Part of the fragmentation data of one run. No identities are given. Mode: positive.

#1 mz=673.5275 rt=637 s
peak_mz <- c(177.0890, 177.2060, 178.0938, 193.1188, 208.1273, 220.2120, 235.1661, 265.1757, 266.1765, 281.1726, 319.2652, 337.2356, 338.2388, 339.2391, 353.2690, 357.1431, 425.3257, 497.3789, 521.2914, 561.4127, 575.5015, 614.5235)
intensity <- c(1000, 63, 55, 903, 57, 56, 139, 324, 115, 97, 65, 781, 143, 63, 89, 62, 90, 171, 58, 62, 98, 60)

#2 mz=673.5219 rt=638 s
peak_mz <- c(177.0883, 178.0961, 189.9975, 193.1194, 194.1212, 209.1486, 252.1694, 265.1754, 266.1736, 282.2769, 313.2728, 337.2372, 338.2332, 353.2564, 355.2581, 425.3230, 426.3269, 497.3761, 498.3850, 555.4473, 575.5038, 671.4920)
intensity <- c(712, 172, 43, 586, 88, 130, 40, 622, 68, 92, 47, 1000, 190, 49, 67, 143, 104, 317, 92, 45, 79, 53)

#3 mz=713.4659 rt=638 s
peak_mz <- c(204.1688, 243.2223, 246.2373, 309.2787, 337.2813, 377.3198, 389.2567, 433.3122, 566.3484, 567.3477, 573.4908, 574.4965, 575.5016, 593.8119, 599.5032, 693.4946, 693.5386, 711.1473, 711.4688, 711.5419, 711.5870, 713.4671)
intensity <- c(31, 35, 35, 41, 35, 64, 40, 53, 39, 50, 185, 38, 90, 33, 32, 73, 31, 33, 33, 33, 36, 1000)

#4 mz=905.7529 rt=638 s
peak_mz <- c(221.0798, 227.0911, 305.9772, 372.3437, 563.3737, 575.5074, 576.5131, 601.5209, 602.5142, 603.5167, 604.5771, 623.4763, 625.5142, 675.4816, 713.4445, 784.4619, 902.0861, 902.6022, 903.1135, 903.4916, 903.6240, 905.7581)
intensity <- c(121, 122, 280, 107, 205, 270, 235, 230, 135, 116, 163, 198, 141, 130, 121, 122, 340, 444, 236, 234, 420, 1000)

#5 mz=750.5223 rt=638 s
peak_mz <- c(200.1631, 265.2613, 283.2646, 328.0837, 408.3011, 439.2007, 453.2134, 454.2218, 535.9703, 565.3438, 566.3451, 579.3508, 580.3735, 595.4657, 624.9248, 691.4857, 692.4852, 693.4907, 694.4816, 733.5321, 746.5352, 747.5571)
intensity <- c(74, 86, 98, 116, 102, 109, 161, 93, 73, 537, 84, 180, 132, 81, 77, 1000, 605, 135, 73, 298, 140, 139)

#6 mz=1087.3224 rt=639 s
peak_mz <- c(225.0611, 236.1618, 237.0782, 238.0772, 239.0958, 285.0073, 300.0618, 301.0543, 341.0146, 355.0721, 356.0723, 359.0268, 361.0202, 371.0977, 421.8403, 429.0959, 430.0872, 431.0830, 432.0854, 639.7610, 856.5361, 1084.6898)
intensity <- c(139, 165, 731, 251, 194, 166, 401, 157, 320, 1000, 216, 419, 184, 550, 152, 255, 474, 160, 159, 145, 145, 139)

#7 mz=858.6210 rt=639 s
peak_mz <- c(237.1090, 239.1814, 247.0953, 249.1209, 262.2415, 263.0913, 275.1127, 291.0801, 293.0994, 305.1940, 306.1765, 309.1001, 310.1032, 311.1098, 361.0283, 385.1755, 404.9557, 575.5103, 581.0359, 582.2750, 855.5582, 856.1961)
intensity <- c(151, 147, 127, 125, 122, 115, 153, 118, 309, 124, 183, 223, 162, 1000, 118, 119, 153, 145, 115, 148, 174, 122)

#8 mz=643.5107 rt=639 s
peak_mz <- c(177.0863, 178.0948, 191.1011, 193.1183, 194.1242, 209.1544, 266.1831, 274.1579, 280.2637, 337.2330, 338.2365, 341.0549, 353.2659, 355.2462, 363.3392, 384.3329, 389.2544, 408.3357, 497.3854, 498.3849, 503.3401, 624.5587)
intensity <- c(637, 76, 64, 1000, 85, 154, 49, 57, 58, 767, 175, 52, 184, 53, 61, 45, 45, 52, 172, 87, 52, 46)

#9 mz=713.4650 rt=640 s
peak_mz <- c(265.2712, 269.2637, 350.2003, 377.3191, 393.3162, 429.0869, 433.3032, 434.3130, 543.3363, 566.3511, 573.4883, 575.5038, 576.5098, 580.3622, 599.5058, 692.4823, 693.4955, 694.4942, 710.3887, 711.4598, 711.7535, 713.4640)
intensity <- c(34, 35, 43, 55, 54, 38, 44, 50, 37, 36, 68, 133, 52, 40, 35, 44, 44, 41, 56, 54, 35, 1000)

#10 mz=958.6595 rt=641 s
peak_mz <- c(321.0990, 323.1587, 339.1059, 344.1934, 373.1382, 383.9289, 406.1824, 407.1877, 438.1794, 473.2224, 478.3430, 618.4419, 792.6015, 793.5856, 898.6551, 899.6234, 901.7316, 905.7490, 955.6959, 956.6389, 956.6979, 958.6577)
intensity <- c(44, 46, 125, 43, 55, 46, 165, 78, 45, 44, 46, 48, 48, 50, 63, 48, 68, 51, 51, 160, 89, 1000)

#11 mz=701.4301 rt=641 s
peak_mz <- c(242.1967, 255.1190, 260.1304, 285.0125, 355.0668, 359.0331, 375.1584, 435.3467, 453.2208, 476.2899, 512.2710, 561.4808, 562.4971, 568.3492, 577.3288, 579.3553, 603.5504, 664.6123, 681.4631, 698.5353, 699.4630, 701.4241)
intensity <- c(104, 129, 114, 145, 211, 129, 140, 132, 134, 118, 211, 120, 142, 106, 132, 152, 124, 114, 218, 117, 106, 1000)

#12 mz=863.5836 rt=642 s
peak_mz <- c(227.1362, 249.1126, 257.2223, 291.0844, 293.0972, 311.1100, 312.1095, 313.1288, 362.1511, 380.1802, 392.2897, 393.1763, 500.3035, 682.5838, 692.6197, 803.5703, 804.5596, 859.6228, 860.6870, 861.5783, 861.6767, 863.5825)
intensity <- c(56, 104, 99, 60, 89, 327, 141, 56, 80, 56, 63, 62, 97, 71, 66, 93, 136, 79, 72, 195, 63, 1000)

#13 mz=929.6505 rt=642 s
peak_mz <- c(185.1324, 195.1200, 322.0892, 339.1562, 352.0841, 358.0756, 361.0277, 367.1838, 491.2432, 561.3942, 598.4905, 599.4907, 615.5140, 676.4929, 679.4695, 687.1851, 737.5149, 780.5430, 869.6122, 911.6140, 912.5844, 929.6523)
intensity <- c(144, 119, 126, 111, 128, 132, 109, 111, 127, 104, 126, 135, 121, 138, 184, 110, 117, 106, 138, 110, 153, 1000)

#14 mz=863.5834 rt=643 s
peak_mz <- c(245.1813, 253.1839, 293.0984, 311.1150, 327.2281, 339.1559, 349.1681, 362.3376, 367.1660, 367.1937, 378.2604, 403.2638, 476.4485, 575.5155, 611.5709, 692.6144, 801.5289, 803.5742, 806.5701, 859.6265, 861.5623, 863.5876)
intensity <- c(62, 62, 92, 214, 71, 74, 80, 63, 90, 69, 61, 78, 76, 88, 61, 91, 77, 91, 62, 80, 166, 1000)

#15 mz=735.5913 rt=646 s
peak_mz <- c(205.1268, 206.1197, 220.1800, 279.1316, 280.1362, 363.2704, 391.2590, 391.4142, 392.2725, 409.2668, 493.4009, 521.3951, 571.3077, 580.3775, 597.4752, 651.5522, 652.5307, 691.5135, 732.4197, 733.4135, 733.5310, 735.6011)
intensity <- c(81, 112, 71, 128, 133, 74, 1000, 99, 135, 177, 203, 243, 90, 107, 112, 151, 124, 97, 251, 133, 118, 102)

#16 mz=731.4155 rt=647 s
peak_mz <- c(197.1406, 239.1696, 271.1518, 287.1649, 322.3145, 427.2486, 447.3047, 453.2302, 487.3152, 493.2809, 506.2475, 539.2944, 563.2250, 564.2285, 569.3128, 570.3098, 605.3756, 607.4099, 727.9680, 728.4843, 729.7429, 731.4133)
intensity <- c(159, 139, 127, 167, 159, 124, 116, 114, 141, 188, 143, 108, 131, 102, 125, 104, 175, 169, 114, 135, 104, 1000)

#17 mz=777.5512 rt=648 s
peak_mz <- c(184.0753, 193.0863, 206.0862, 221.0773, 225.0467, 231.1976, 267.0866, 285.0959, 341.1570, 355.0720, 415.0486, 419.3234, 575.5156, 593.3708, 598.4798, 692.4769, 693.9696, 717.5235, 718.5328, 721.4713, 775.5334, 777.5462)
intensity <- c(333, 79, 61, 135, 112, 59, 138, 112, 160, 67, 68, 71, 90, 55, 95, 71, 102, 171, 70, 101, 335, 1000)

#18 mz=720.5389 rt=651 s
peak_mz <- c(278.1424, 327.0721, 436.2609, 453.2249, 496.2921, 497.2874, 511.2852, 548.4009, 549.4061, 551.3240, 577.3483, 579.3635, 580.3631, 608.4156, 609.4091, 610.4017, 612.9203, 703.4839, 705.4944, 706.5054, 717.5114, 720.5378)
intensity <- c(132, 125, 86, 184, 256, 128, 89, 152, 76, 81, 108, 369, 225, 686, 281, 116, 78, 172, 597, 297, 130, 1000)

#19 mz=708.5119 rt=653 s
peak_mz <- c(279.2117, 299.0670, 305.2142, 342.0204, 377.3192, 378.3452, 439.2022, 453.2202, 454.2200, 463.3803, 565.3417, 566.3497, 567.3518, 568.3668, 579.3600, 580.3599, 581.3687, 691.4833, 692.4928, 692.5673, 693.4843, 705.4991)
intensity <- c(53, 70, 55, 58, 66, 64, 115, 473, 214, 56, 497, 167, 119, 73, 603, 227, 64, 1000, 462, 56, 155, 196)

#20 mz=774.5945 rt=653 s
peak_mz <- c(184.0679, 203.0716, 219.1731, 225.0762, 267.0875, 283.1158, 285.1010, 293.1912, 355.0668, 509.3597, 511.3587, 512.3659, 553.3978, 554.4067, 555.4258, 557.4278, 568.4150, 693.9872, 718.5316, 719.5383, 759.5615, 774.5995)
intensity <- c(86, 127, 100, 93, 136, 112, 140, 175, 151, 90, 812, 326, 208, 118, 329, 99, 133, 140, 86, 134, 105, 1000)

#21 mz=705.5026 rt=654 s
peak_mz <- c(179.9995, 251.0506, 265.2762, 318.2025, 327.0776, 328.0845, 329.0946, 334.1944, 337.2684, 405.4135, 453.2258, 454.2310, 548.4110, 565.3447, 576.9886, 579.3633, 580.3663, 595.3964, 691.4810, 692.4935, 703.4996, 705.5063)
intensity <- c(173, 157, 108, 102, 124, 123, 160, 141, 116, 134, 476, 149, 128, 483, 102, 625, 445, 101, 729, 192, 171, 1000)

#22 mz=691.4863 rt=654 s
peak_mz <- c(253.1118, 320.1575, 327.0786, 353.1075, 439.1997, 453.2148, 454.2259, 465.2517, 465.2887, 553.4500, 565.3481, 567.3552, 569.3466, 575.5115, 576.5060, 577.3792, 579.3577, 580.3903, 633.4541, 688.9988, 689.4993, 691.4909)
intensity <- c(115, 95, 247, 105, 182, 146, 116, 179, 120, 98, 367, 175, 86, 229, 264, 257, 169, 127, 87, 86, 1000, 567)

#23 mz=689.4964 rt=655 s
peak_mz <- c(194.0534, 223.0564, 242.0725, 247.0043, 269.1478, 327.0750, 420.2422, 434.2726, 439.1944, 443.4238, 453.2190, 454.2184, 460.4571, 466.2568, 527.3549, 565.3521, 575.5074, 577.3645, 577.5225, 578.3824, 580.3743, 689.4988)
intensity <- c(27, 29, 42, 34, 27, 42, 31, 34, 63, 40, 77, 33, 29, 41, 41, 86, 111, 86, 66, 60, 44, 1000)

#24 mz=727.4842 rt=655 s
peak_mz <- c(251.0412, 281.1967, 325.2665, 327.0773, 335.1412, 357.1140, 448.2498, 580.3669, 581.3817, 589.5381, 595.3848, 602.4960, 682.4355, 698.1547, 705.4150, 706.5045, 707.5050, 708.6902, 709.7442, 725.4759, 725.5297, 727.4807)
intensity <- c(36, 43, 27, 37, 27, 26, 27, 29, 33, 42, 32, 33, 29, 35, 27, 81, 80, 43, 29, 91, 47, 1000)

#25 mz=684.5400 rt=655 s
peak_mz <- c(193.0496, 193.1121, 195.0650, 219.1805, 221.0456, 221.1318, 239.0562, 239.1393, 240.0678, 241.0678, 257.0703, 285.1354, 293.1234, 295.1154, 295.1569, 325.3069, 383.1321, 418.1830, 552.3189, 577.3702, 607.3966, 659.4695)
intensity <- c(134, 66, 266, 81, 450, 102, 1000, 66, 70, 96, 71, 69, 74, 314, 67, 62, 65, 89, 80, 118, 63, 73)

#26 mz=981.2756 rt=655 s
peak_mz <- c(217.1037, 221.0867, 225.0411, 239.0940, 281.0487, 282.0525, 285.0096, 299.0608, 300.0633, 301.0569, 313.2681, 355.0702, 356.0722, 359.0300, 360.0274, 415.0417, 416.0377, 429.0869, 430.0948, 503.1128, 504.1062, 695.4704)
intensity <- c(217, 169, 458, 394, 394, 208, 209, 1000, 296, 268, 180, 664, 596, 509, 371, 382, 266, 910, 192, 401, 264, 151)

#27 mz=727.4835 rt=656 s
peak_mz <- c(185.0079, 189.1679, 295.1220, 298.2791, 299.2572, 375.2949, 426.3295, 453.2258, 506.3490, 562.4866, 589.4307, 589.5289, 646.4823, 685.4391, 706.5069, 707.5026, 709.6931, 711.3874, 725.1851, 725.4639, 725.5577, 727.4824)
intensity <- c(32, 24, 30, 27, 24, 19, 19, 19, 23, 32, 21, 20, 24, 25, 68, 47, 20, 32, 23, 80, 32, 1000)

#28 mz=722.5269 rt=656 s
peak_mz <- c(234.1429, 260.1284, 263.1493, 327.0734, 451.2149, 453.2173, 454.2194, 503.3055, 577.3466, 579.3601, 579.4248, 580.3621, 583.4530, 608.4110, 609.4212, 703.4891, 704.4980, 705.5020, 706.4982, 707.5082, 720.5402, 722.5342)
intensity <- c(44, 46, 37, 61, 67, 299, 52, 41, 42, 558, 52, 246, 90, 86, 52, 124, 67, 1000, 393, 164, 374, 77)

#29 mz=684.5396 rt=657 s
peak_mz <- c(179.0325, 195.0718, 197.0791, 221.0456, 221.0909, 222.0464, 239.0540, 240.0652, 241.0708, 253.1116, 257.0627, 281.0683, 295.1262, 297.1301, 313.1434, 356.0762, 483.3489, 487.3214, 573.4083, 632.4702, 665.5002, 681.4167)
intensity <- c(141, 155, 108, 547, 69, 245, 1000, 87, 477, 154, 144, 61, 61, 177, 126, 60, 72, 75, 69, 60, 60, 68)

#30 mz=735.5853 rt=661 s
peak_mz <- c(279.1494, 280.1322, 335.3262, 363.2669, 391.2563, 392.2605, 393.2553, 409.2675, 427.2821, 494.3968, 497.2784, 498.2741, 521.3908, 522.4020, 539.4113, 564.5263, 577.4581, 599.4817, 623.4764, 651.5336, 733.4597, 735.5888)
intensity <- c(160, 170, 138, 380, 1000, 491, 112, 657, 109, 119, 515, 251, 978, 156, 148, 113, 149, 126, 150, 188, 380, 653)

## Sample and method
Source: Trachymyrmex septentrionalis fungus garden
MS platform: maXis
Run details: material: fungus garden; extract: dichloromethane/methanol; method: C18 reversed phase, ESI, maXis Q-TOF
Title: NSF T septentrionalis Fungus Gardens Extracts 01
